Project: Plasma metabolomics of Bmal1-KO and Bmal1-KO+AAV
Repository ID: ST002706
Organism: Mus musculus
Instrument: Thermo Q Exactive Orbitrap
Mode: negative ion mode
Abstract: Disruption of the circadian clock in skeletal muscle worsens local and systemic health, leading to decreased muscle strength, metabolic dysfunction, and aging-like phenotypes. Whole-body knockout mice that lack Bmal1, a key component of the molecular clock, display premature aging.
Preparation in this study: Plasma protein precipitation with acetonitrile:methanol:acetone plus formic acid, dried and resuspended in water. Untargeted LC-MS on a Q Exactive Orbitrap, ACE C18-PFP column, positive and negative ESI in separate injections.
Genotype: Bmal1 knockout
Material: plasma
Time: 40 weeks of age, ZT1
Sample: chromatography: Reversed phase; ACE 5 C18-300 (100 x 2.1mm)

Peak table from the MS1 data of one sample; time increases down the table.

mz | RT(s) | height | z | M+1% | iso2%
179.021 | 211 | 7.3e5 | - | - | -
292.140 | 211 | 7.1e5 | - | - | -
586.177 | 211 | 3.9e5 | 1 | 32 | 8
119.050 | 211 | 1.3e5 | - | - | -
399.096 | 211 | 6.2e5 | 1 | 21 | 9
196.061 | 211 | 5.4e5 | 1 | 11 | -
163.040 | 211 | 3.1e5 | 1 | 16 | -
445.093 | 211 | 1.7e5 | 1 | 26 | 8
202.048 | 211 | 1.5e5 | - | - | -
477.109 | 211 | 1.1e5 | 1 | 27 | -
238.025 | 211 | 7.7e5 | - | - | -
405.102 | 211 | 3.3e5 | - | - | -
202.108 | 211 | 3.0e5 | 1 | 13 | -
226.072 | 211 | 2.2e5 | - | - | -
367.160 | 211 | 1.7e5 | 1 | 16 | -
180.315 | 211 | 1.6e5 | - | - | -
325.996 | 211 | 1.5e5 | - | - | -
179.812 | 211 | 1.3e5 | - | - | -
237.091 | 212 | 6.1e5 | 1 | 10 | -
212.056 | 212 | 3.8e5 | - | - | -
150.056 | 212 | 3.4e5 | - | - | -
200.965 | 212 | 2.9e5 | - | - | -
90.027 | 212 | 2.6e5 | - | - | -
206.049 | 212 | 2.2e5 | - | - | -
187.090 | 212 | 1.9e5 | - | - | -
242.067 | 212 | 1.9e5 | - | - | -
162.023 | 212 | 3.4e5 | 1 | 13 | -
254.074 | 212 | 2.8e5 | - | - | -
240.022 | 212 | 2.4e5 | - | - | -
292.086 | 212 | 2.2e5 | 1 | 15 | -
172.061 | 213 | 3.8e5 | 1 | 9 | -
160.008 | 213 | 1.1e5 | - | - | -
310.024 | 213 | 2.9e5 | - | - | -
96.969 | 213 | 1.7e5 | - | - | -
117.019 | 213 | 2.4e5 | - | - | -
110.970 | 213 | 1.7e5 | - | - | -
220.939 | 213 | 1.5e5 | - | - | -
294.047 | 213 | 1.2e5 | - | - | -
154.015 | 214 | 1.2e5 | 1 | 14 | -
265.044 | 214 | 3.1e5 | - | - | -
90.027 | 215 | 2.5e5 | - | - | -
263.023 | 215 | 7.7e5 | 1 | 28 | 3
316.041 | 215 | 3.7e5 | 1 | 13 | -
238.986 | 216 | 2.2e5 | 1 | 8 | 3
102.019 | 216 | 1.9e5 | 1 | 6 | -
292.080 | 217 | 2.1e5 | - | - | -
213.038 | 217 | 1.3e5 | 1 | 6 | -
174.002 | 217 | 1.7e5 | - | - | -
146.983 | 217 | 1.1e5 | - | - | -
201.038 | 218 | 4.0e5 | 1 | 6 | -
96.960 | 218 | 1.7e5 | - | - | -
224.999 | 219 | 1.4e5 | 1 | 7 | -
297.119 | 220 | 3.0e5 | 1 | 15 | 3
317.087 | 220 | 2.5e5 | 1 | 16 | -
253.083 | 222 | 4.4e5 | 1 | 11 | 2
144.066 | 222 | 2.2e5 | 1 | 7 | -
160.061 | 227 | 4.1e5 | 1 | 8 | -
129.019 | 227 | 3.4e5 | 1 | 7 | -
326.110 | 230 | 1.8e5 | 1 | 17 | 5
283.093 | 230 | 5.5e5 | 1 | 12 | 2
241.046 | 232 | 1.1e5 | - | - | -
197.056 | 233 | 1.4e5 | - | - | -
147.066 | 234 | 1.1e5 | 1 | 7 | -
279.995 | 238 | 8.0e5 | 1 | 10 | 9
117.056 | 239 | 2.6e5 | - | - | -
396.093 | 239 | 1.4e5 | 1 | 21 | 5
219.077 | 240 | 1.5e5 | 1 | 12 | -
213.038 | 240 | 5.7e5 | 1 | 8 | -
257.064 | 240 | 1.1e5 | 1 | 13 | -
142.051 | 243 | 6.0e5 | 1 | 7 | -
144.066 | 243 | 1.3e5 | - | - | -
143.035 | 248 | 1.6e5 | - | - | -
355.125 | 248 | 3.5e5 | 1 | 15 | -
317.051 | 252 | 1.5e5 | 1 | 17 | -
396.093 | 254 | 1.3e5 | - | - | -
185.043 | 260 | 6.0e5 | 1 | 7 | 1
229.069 | 260 | 1.4e5 | - | - | -
115.040 | 260 | 3.4e5 | - | - | -
142.051 | 260 | 1.0e5 | 1 | 8 | -
260.023 | 261 | 4.4e5 | 1 | 12 | 1
146.938 | 262 | 2.9e5 | - | - | -
158.978 | 263 | 3.7e5 | - | - | -
266.089 | 266 | 1.8e5 | 1 | 12 | -
212.054 | 272 | 6.8e5 | 1 | 8 | -
297.119 | 274 | 1.9e5 | 1 | 13 | -
238.021 | 275 | 1.5e5 | 1 | 8 | -
256.080 | 276 | 1.3e5 | - | - | -
201.038 | 276 | 5.0e5 | - | - | -
150.983 | 277 | 1.2e5 | - | - | -
316.101 | 277 | 1.9e5 | - | - | -
144.103 | 278 | 2.6e5 | - | - | -
127.001 | 278 | 1.6e5 | - | - | -
188.093 | 278 | 2.9e5 | 1 | 9 | -
248.114 | 278 | 1.9e5 | - | - | -
204.124 | 278 | 1.2e5 | - | - | -
178.978 | 279 | 4.4e5 | 1 | 4 | -
207.931 | 280 | 1.5e5 | 1 | 5 | -
190.928 | 282 | 3.1e5 | - | - | -
317.098 | 283 | 6.2e5 | 1 | 15 | -
210.038 | 283 | 2.0e5 | 1 | 8 | -
